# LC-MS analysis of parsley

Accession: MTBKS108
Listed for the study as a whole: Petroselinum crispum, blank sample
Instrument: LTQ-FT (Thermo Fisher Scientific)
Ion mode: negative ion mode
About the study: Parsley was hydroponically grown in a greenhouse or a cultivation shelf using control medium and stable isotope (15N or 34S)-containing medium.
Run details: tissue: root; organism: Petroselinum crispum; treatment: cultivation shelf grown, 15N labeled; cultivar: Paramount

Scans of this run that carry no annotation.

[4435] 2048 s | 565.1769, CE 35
357.214:100;518.749:2

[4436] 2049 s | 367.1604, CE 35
161.072:9;233.144:2;235.074:100;293.113:2

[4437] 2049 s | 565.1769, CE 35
357.173:54;358.225:100;519.742:4

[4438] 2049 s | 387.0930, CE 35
210.992:7;267.086:3;271.230:2;280.915:2;298.910:4;301.076:33;341.206:100;343.102:75;369.085:8

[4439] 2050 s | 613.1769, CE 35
299.014:9;327.305:20;372.399:17;373.207:13;401.033:12;402.980:26;445.384:16;475.245:12;490.975:12;492.194:48;493.215:100;523.155:12;567.239:27;595.388:12

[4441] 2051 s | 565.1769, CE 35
357.205:100;518.568:3

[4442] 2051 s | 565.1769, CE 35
357.250:78;358.233:100;519.243:4;519.910:4

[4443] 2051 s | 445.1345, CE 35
160.895:14;162.031:13;174.945:33;176.045:14;269.065:24;270.204:47;271.227:13;384.199:24;385.167:25;386.159:93;387.211:20;410.169:17;428.241:100;429.329:30

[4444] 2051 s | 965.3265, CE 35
445.222:40;475.171:100;519.054:36;621.525:11;713.113:14;715.173:8;776.774:10;869.714:28;914.696:23;920.247:11;929.529:17;940.524:9;946.469:13;947.481:26

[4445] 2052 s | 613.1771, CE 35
327.150:8;373.240:8;402.966:7;405.025:7;445.195:25;463.114:9;474.125:7;491.963:20;493.246:100;523.148:10;529.421:15;567.195:15;569.143:13;595.243:22

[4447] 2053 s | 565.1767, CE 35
357.169:70;358.302:100;519.602:5

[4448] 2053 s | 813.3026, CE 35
393.906:21;415.286:26;415.906:23;446.348:100;477.404:29;507.525:26;548.670:34;637.551:21;684.211:64;736.411:51;751.821:21;768.136:24;770.898:31;792.230:23

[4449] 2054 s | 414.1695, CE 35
136.073:43;137.004:15;190.047:3;207.888:3;234.016:17;234.987:3;252.110:100;253.241:11;298.316:2;365.665:2;367.247:14;368.301:24;370.371:4;396.162:16

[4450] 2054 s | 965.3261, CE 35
421.272:14;445.197:17;475.256:100;518.982:49;622.386:14;757.855:20;785.489:11;817.447:22;835.330:11;915.042:12;920.486:10;946.353:17;947.461:30;948.657:16

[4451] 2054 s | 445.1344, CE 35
160.973:16;162.053:12;174.804:30;175.993:11;269.027:20;270.087:41;270.946:9;328.262:7;384.118:27;385.346:13;386.196:56;387.230:10;428.216:100;429.320:18

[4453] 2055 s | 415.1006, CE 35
119.026:2;136.951:59;191.063:2;209.001:6;234.963:15;253.051:100;298.889:4;368.186:31;369.278:14;397.162:20

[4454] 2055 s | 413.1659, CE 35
135.897:18;136.968:2;208.162:3;234.060:4;252.036:37;253.272:2;352.985:2;367.349:12;368.287:100;370.168:3;396.319:8;405.275:2

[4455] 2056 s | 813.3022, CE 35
383.145:11;390.456:10;445.408:100;446.280:27;455.780:15;511.693:18;580.520:17;632.873:12;680.390:12;769.269:26;770.364:14;778.463:12;791.547:28;795.227:11

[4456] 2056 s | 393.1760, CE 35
113.047:3;118.893:3;142.953:6;160.957:11;178.987:84;345.300:5;347.087:100;349.136:4;375.280:7

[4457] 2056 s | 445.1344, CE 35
157.048:20;161.009:30;162.080:18;175.047:31;176.100:19;269.208:28;270.130:32;271.080:32;384.413:28;385.252:30;386.237:59;387.251:37;428.207:100;429.357:54

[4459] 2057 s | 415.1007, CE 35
119.057:2;136.944:61;146.985:2;191.042:3;209.169:4;235.047:17;253.147:100;299.148:4;353.148:3;367.420:4;368.245:34;369.187:10;397.098:21

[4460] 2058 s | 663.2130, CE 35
200.846:27;219.025:35;305.043:56;321.005:28;323.214:48;339.118:59;381.286:77;399.039:38;441.308:26;465.240:25;503.172:28;603.455:27;619.256:56;645.177:100

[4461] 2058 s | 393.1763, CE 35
113.015:6;118.986:5;130.993:4;142.935:7;160.962:14;178.923:94;345.110:3;347.140:100;375.247:12

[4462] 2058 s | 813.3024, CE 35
409.259:12;445.374:78;446.534:31;483.459:28;544.197:16;682.105:11;723.032:18;724.574:14;767.742:15;776.423:53;778.777:31;784.520:9;795.231:9;796.707:100

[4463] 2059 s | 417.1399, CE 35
137.044:11;138.063:4;143.012:6;148.974:10;160.852:8;221.089:11;237.084:4;250.981:4;253.139:8;254.000:7;255.123:11;293.118:17;311.056:100;399.211:5

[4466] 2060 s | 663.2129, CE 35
195.126:15;201.007:27;219.090:29;243.091:27;304.978:41;321.167:20;339.142:49;381.237:100;398.995:32;411.130:17;441.159:17;465.320:36;619.440:19;645.307:39

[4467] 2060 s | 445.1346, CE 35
156.992:15;160.982:35;174.927:38;269.070:46;270.121:8;309.271:5;327.167:7;383.288:26;384.338:9;385.221:48;386.279:14;409.273:8;427.196:100;428.232:19

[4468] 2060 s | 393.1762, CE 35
112.979:2;118.914:4;125.070:2;130.928:4;161.032:11;178.944:86;284.954:4;305.154:2;345.685:3;347.189:100;349.199:2;375.189:10

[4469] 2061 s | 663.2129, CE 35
196.065:32;221.086:37;242.921:59;250.311:32;321.954:66;338.985:34;381.176:100;382.193:90;400.474:32;484.805:38;560.603:40;618.246:42;626.885:33;646.397:90

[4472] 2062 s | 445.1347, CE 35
156.869:14;161.001:21;174.979:51;251.051:8;265.284:8;269.076:60;327.291:5;357.093:5;365.048:5;369.317:5;383.274:40;385.221:69;427.322:100;428.162:5
